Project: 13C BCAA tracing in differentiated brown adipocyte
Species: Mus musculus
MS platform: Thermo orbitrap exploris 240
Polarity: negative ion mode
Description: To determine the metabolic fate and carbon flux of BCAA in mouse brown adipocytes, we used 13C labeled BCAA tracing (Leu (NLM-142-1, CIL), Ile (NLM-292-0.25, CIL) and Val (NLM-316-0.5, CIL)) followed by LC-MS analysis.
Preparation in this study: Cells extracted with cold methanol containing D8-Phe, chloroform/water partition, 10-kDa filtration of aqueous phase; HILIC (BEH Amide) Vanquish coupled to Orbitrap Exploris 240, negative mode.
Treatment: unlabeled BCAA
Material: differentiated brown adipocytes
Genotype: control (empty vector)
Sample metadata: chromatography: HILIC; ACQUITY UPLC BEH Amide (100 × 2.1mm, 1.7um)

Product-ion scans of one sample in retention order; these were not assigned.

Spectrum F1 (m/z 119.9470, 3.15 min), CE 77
strong (>30%): 61.988
medium (5-30%): 79.957
weak (<5%): 119.947

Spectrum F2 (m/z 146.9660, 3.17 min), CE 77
strong (>30%): 61.988

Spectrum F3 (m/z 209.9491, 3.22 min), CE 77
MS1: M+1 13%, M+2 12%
strong (>30%): 61.988 124.991
medium (5-30%): 79.957 209.949

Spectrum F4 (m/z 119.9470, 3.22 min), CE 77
strong (>30%): 61.988
medium (5-30%): 79.957 119.947

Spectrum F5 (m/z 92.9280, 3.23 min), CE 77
strong (>30%): 92.928
weak (<5%): 93.009

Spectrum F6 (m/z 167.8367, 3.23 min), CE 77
strong (>30%): 132.868
medium (5-30%): 167.837

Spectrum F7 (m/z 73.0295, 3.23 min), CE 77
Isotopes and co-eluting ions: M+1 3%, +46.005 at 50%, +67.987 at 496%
strong (>30%): 73.030
medium (5-30%): 44.998

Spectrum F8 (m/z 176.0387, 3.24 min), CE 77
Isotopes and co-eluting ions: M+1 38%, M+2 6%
strong (>30%): 98.061
medium (5-30%): 61.988 132.013 134.047 138.860 176.039
weak (<5%): 63.963

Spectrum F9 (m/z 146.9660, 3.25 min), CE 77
strong (>30%): 61.988

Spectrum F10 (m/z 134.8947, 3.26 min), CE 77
strong (>30%): 134.895
medium (5-30%): 99.926
weak (<5%): 61.988 66.010 109.942

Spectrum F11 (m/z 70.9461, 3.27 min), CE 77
strong (>30%): 70.946
medium (5-30%): 41.003
weak (<5%): 43.019 46.743 47.262 62.162 67.961

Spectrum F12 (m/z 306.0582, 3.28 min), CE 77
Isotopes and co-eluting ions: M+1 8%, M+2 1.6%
strong (>30%): 61.988
